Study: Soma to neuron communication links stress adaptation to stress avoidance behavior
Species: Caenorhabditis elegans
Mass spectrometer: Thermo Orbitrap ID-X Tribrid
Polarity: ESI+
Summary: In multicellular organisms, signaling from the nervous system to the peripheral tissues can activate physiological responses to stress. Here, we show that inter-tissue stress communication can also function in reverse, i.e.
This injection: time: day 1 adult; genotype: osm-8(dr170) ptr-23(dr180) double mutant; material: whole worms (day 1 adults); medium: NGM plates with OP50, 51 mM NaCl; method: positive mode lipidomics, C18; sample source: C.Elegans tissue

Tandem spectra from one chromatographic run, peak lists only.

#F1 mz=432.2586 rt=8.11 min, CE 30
88.112 100
262.008 76
95.085 73
271.050 68

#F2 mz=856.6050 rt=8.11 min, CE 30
184.073 100
249.530 9
831.473 9
249.978 9
170.763 8
156.719 8

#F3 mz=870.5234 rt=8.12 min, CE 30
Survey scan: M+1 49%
605.452 100
184.073 66
729.450 54
788.527 52
146.982 36
185.079 18
633.406 17
207.202 17
90.897 16
91.866 16
376.440 15
216.024 15

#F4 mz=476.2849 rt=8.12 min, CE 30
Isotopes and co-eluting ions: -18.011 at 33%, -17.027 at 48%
88.007 100
227.826 88
429.938 81
71.984 78

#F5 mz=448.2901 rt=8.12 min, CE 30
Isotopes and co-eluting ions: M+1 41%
88.112 100
323.720 49
162.132 42
188.218 41
292.096 40

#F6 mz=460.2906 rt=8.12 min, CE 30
159.065 100
383.317 55
56.894 37
115.895 28

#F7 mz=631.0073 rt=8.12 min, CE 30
202.108 100
123.117 71
284.684 71
84.081 44
216.123 40
81.070 39
285.182 37
320.326 29
115.876 27

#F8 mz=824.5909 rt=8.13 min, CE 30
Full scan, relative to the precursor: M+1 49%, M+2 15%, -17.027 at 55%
184.073 100
766.538 5
185.076 1
125.000 1
340.323 1
641.514 1

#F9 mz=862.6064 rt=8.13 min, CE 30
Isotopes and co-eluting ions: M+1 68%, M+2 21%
184.073 100
804.555 4
124.999 2
367.961 2
119.885 2
149.024 1
858.738 1

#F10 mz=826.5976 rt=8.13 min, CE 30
643.469 100
146.982 50
184.073 32
767.460 25
644.473 14
621.486 9
185.077 4
768.473 4
337.274 3
487.224 2
643.361 2
95.086 2
93.070 2
465.238 1
91.054 1
121.101 1
125.000 1
119.086 1
335.260 1
105.070 1
135.117 1
107.086 1

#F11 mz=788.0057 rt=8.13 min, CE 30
605.454 100
146.982 53
729.446 36
86.096 19
583.472 11
184.073 9
299.257 6
123.116 4
487.222 3
202.107 3
646.489 3
95.085 3
119.085 2
285.182 2
91.054 2
84.081 2
93.070 1
284.184 1
131.086 1
107.085 1
109.101 1
121.101 1
729.614 1
427.219 1
568.354 1
485.283 1

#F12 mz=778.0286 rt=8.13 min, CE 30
184.073 100
146.982 22
594.458 21
86.096 10
718.451 5
605.452 4
595.466 4
593.460 3
185.076 3
124.999 2
572.480 2
606.463 2
95.086 2
524.314 2
165.186 2
594.573 2

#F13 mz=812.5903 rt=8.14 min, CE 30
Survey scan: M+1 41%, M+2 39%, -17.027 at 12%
184.073 100
754.536 6
122.944 3
200.040 3

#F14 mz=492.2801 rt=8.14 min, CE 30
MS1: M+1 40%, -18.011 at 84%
88.112 100
102.128 84
390.957 73
244.145 67

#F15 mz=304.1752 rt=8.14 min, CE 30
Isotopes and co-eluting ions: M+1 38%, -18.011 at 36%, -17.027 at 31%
207.076 100
199.763 93
105.039 85
61.051 80
250.943 74

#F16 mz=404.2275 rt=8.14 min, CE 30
88.112 100
79.604 64
228.308 64
261.217 60
205.443 58
329.201 57

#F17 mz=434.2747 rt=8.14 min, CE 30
88.112 100
246.184 93
345.715 89
77.954 70

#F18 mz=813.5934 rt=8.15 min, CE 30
184.073 100
185.077 12
631.470 9
146.983 7
799.631 5
695.498 5
86.097 5
131.953 4

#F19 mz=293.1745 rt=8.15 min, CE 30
100.849 100
269.725 94
240.174 89
187.086 88
163.144 88
55.026 82

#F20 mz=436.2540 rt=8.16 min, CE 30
149.024 100
167.033 48
424.671 32
151.023 30
66.906 29

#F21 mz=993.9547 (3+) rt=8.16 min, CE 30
993.957 100
216.123 76
285.182 24
298.202 19
485.287 19
1341.833 15
284.186 15
581.380 14
426.275 12
367.261 12
499.303 11
533.835 10
568.361 10
567.361 10
1341.351 10
716.464 9
982.587 9
768.469 8
574.371 8
432.780 8
855.208 8
756.488 8
850.539 7
1133.714 7
1834.112 7
733.472 7
699.415 7
715.964 7
1342.332 7
533.336 7
816.506 7
851.546 7
922.913 7
1548.964 7
574.869 7
2373.265 6

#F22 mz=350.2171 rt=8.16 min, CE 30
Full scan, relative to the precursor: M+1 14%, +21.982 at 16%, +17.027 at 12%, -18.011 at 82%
293.923 100
118.845 92
270.104 92
63.096 92
258.032 90

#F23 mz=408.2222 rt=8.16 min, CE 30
342.749 100
100.049 95
167.952 92
67.027 83
56.918 79

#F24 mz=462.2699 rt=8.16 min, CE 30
57.240 100
67.232 100
442.826 95
433.634 94
55.132 84

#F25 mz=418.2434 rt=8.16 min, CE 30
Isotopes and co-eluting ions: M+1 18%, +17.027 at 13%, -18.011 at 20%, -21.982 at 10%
88.112 100
102.127 61
50.903 54
206.114 52

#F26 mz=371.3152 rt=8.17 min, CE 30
129.055 100
58.022 90
362.206 84
199.931 76
111.045 76

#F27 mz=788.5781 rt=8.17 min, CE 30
605.454 100
146.982 61
729.446 31
86.096 21
184.073 14
606.457 14
583.471 12
299.256 6
730.455 5
487.224 4
123.117 3
647.499 3
95.086 3
119.085 2
91.054 2
202.108 2
84.081 2
285.181 2
605.275 1
133.101 1
117.071 1
461.208 1
145.101 1
109.102 1
367.255 1
93.070 1
605.353 1

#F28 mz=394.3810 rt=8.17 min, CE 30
88.111 100
59.500 93
62.112 90
114.974 90
51.978 87

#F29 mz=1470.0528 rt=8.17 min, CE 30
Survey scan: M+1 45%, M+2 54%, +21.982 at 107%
184.073 100
1342.081 7
233.901 7
415.727 7

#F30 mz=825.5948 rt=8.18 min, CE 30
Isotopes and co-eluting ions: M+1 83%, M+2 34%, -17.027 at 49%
643.469 100
184.073 90
146.982 50
767.459 26
621.490 10
185.077 9
825.602 4
184.052 4

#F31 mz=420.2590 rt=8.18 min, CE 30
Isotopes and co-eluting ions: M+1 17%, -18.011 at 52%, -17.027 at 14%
132.338 100
63.389 97
253.753 92
407.618 85
83.316 80

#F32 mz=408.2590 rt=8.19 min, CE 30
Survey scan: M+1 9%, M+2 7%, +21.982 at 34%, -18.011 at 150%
97.065 100
226.278 69
306.808 63
199.946 62
342.966 61
101.915 61
107.845 58
57.010 58
80.075 57
191.885 57

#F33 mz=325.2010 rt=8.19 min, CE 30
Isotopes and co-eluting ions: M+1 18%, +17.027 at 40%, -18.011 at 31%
78.829 100
57.227 82

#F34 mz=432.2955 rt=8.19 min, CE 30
88.112 100
350.846 31
277.686 29
56.830 28
338.347 26
60.630 26

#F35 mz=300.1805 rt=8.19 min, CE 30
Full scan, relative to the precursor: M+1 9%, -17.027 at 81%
177.370 100

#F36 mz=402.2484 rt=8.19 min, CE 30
88.112 100
69.395 67
297.674 65
67.247 65
106.485 64
96.975 63
59.131 62
214.418 60

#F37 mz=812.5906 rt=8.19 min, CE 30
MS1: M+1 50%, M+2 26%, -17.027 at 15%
184.073 100
631.470 63
146.982 45
86.097 18
755.464 18
632.475 8
185.078 8
609.477 7
713.425 6
197.118 5

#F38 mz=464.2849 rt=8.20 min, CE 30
338.055 100
344.796 94
100.169 87
52.143 86
51.554 85
50.009 82

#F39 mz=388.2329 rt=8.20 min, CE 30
88.112 100
169.086 23
373.999 22
55.011 21

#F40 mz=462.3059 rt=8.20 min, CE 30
102.128 100
88.112 95
418.973 83
56.972 83
107.074 72
